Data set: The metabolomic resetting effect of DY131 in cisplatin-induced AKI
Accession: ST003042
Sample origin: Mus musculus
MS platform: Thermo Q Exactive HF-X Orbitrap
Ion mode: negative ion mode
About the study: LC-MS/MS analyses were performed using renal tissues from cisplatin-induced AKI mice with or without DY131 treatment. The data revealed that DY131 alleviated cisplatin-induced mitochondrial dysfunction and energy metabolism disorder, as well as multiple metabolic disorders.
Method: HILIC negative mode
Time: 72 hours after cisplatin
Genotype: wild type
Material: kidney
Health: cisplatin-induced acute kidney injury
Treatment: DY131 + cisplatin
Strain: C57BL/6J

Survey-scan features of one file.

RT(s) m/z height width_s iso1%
326 100.003 4.9e4 14 -
326 202.025 4.8e4 10 -
326 253.217 3.8e4 10 -
326 297.243 3.5e4 7 -
327 280.236 3.4e4 6 -
327 259.012 1.6e4 6 -
327 74.024 1.6e4 7 -
328 117.018 2.1e5 7 -
328 82.953 2.8e4 5 -
329 150.041 7.4e4 9 -
329 102.018 5.3e4 8 -
329 237.091 4.4e4 4 -
330 146.965 2.5e5 6 -
330 146.045 1.3e5 4 -
330 199.968 9.0e4 6 -
330 174.991 7.6e4 13 -
330 96.968 7.1e4 12 -
330 238.049 6.6e4 4 -
330 254.014 4.6e4 7 -
330 315.080 4.4e4 7 -
330 92.024 2.7e4 6 -
330 226.995 2.2e4 4 -
330 172.097 2.2e4 7 -
330 293.176 1.3e4 6 -
331 167.012 4.2e4 7 -
331 336.024 3.6e4 5 -
331 106.040 1.7e4 7 -
332 95.024 7.2e4 6 -
332 132.867 2.9e4 7 -
332 154.036 1.8e4 6 -
332 153.029 1.8e4 6 -
333 131.993 6.8e4 4 -
333 172.957 5.2e4 8 -
333 169.061 2.2e4 8 -
334 109.051 1.5e5 3 -
335 202.938 2.3e5 5 -
335 204.936 1.4e5 5 -
335 214.048 1.2e5 6 -
335 129.055 1.0e5 8 -
335 282.251 3.9e4 11 -
336 85.003 9.4e4 42 -
336 490.857 8.4e4 7 -
337 143.969 1.5e5 5 -
337 187.000 1.3e5 5 -
337 784.787 2.5e5 5 -
337 844.826 2.4e5 4 -
337 156.450 2.4e5 8 -
337 588.833 2.2e5 6 -
337 786.786 1.9e5 5 -
337 552.896 1.6e5 4 -
337 884.760 1.6e5 4 -
337 604.865 1.5e5 5 -
337 410.909 1.5e5 5 -
337 940.804 1.3e5 4 -
337 980.738 1.2e5 4 -
337 982.736 1.1e5 4 -
337 178.050 8.1e4 50 -
337 299.002 4.2e4 8 -
338 688.809 2.4e5 5 -
338 508.885 1.2e5 6 -
338 132.945 1.1e5 6 -
338 312.932 1.0e5 6 -
338 139.974 5.9e4 7 -
339 392.879 1.6e5 8 -
339 137.995 1.5e5 7 -
339 314.979 6.5e4 11 -
340 294.902 1.3e5 6 -
340 148.039 5.0e4 29 -
340 196.001 4.1e4 18 -
341 109.051 1.7e5 3 -
341 147.029 4.4e4 10 -
341 206.154 4.2e4 29 -
342 173.056 1.4e5 4 -
342 126.030 6.1e4 40 -
342 167.012 5.0e4 8 -
342 242.043 4.4e4 4 -
342 146.023 4.1e4 29 -
342 257.930 3.8e4 5 -
342 185.081 3.1e4 13 -
342 100.003 2.9e4 28 -
342 227.201 1.8e4 27 -
342 93.008 1.7e4 17 -
343 175.983 1.4e5 8 -
343 253.092 9.7e4 4 -
343 152.034 6.4e4 30 -
343 90.026 6.1e4 28 -
343 131.993 5.0e4 8 -
344 123.901 1.9e5 29 -
344 116.933 1.3e5 25 -
344 105.018 7.1e4 18 -
344 199.097 4.1e4 5 -
344 199.968 3.8e4 12 -
344 127.896 3.3e4 26 -
344 164.071 3.3e4 28 -
344 125.034 2.7e4 8 -
344 233.154 1.9e4 27 -
344 234.975 1.6e4 24 -
345 162.939 6.6e4 9 -
345 218.006 5.1e4 27 -
345 165.039 4.9e4 8 -
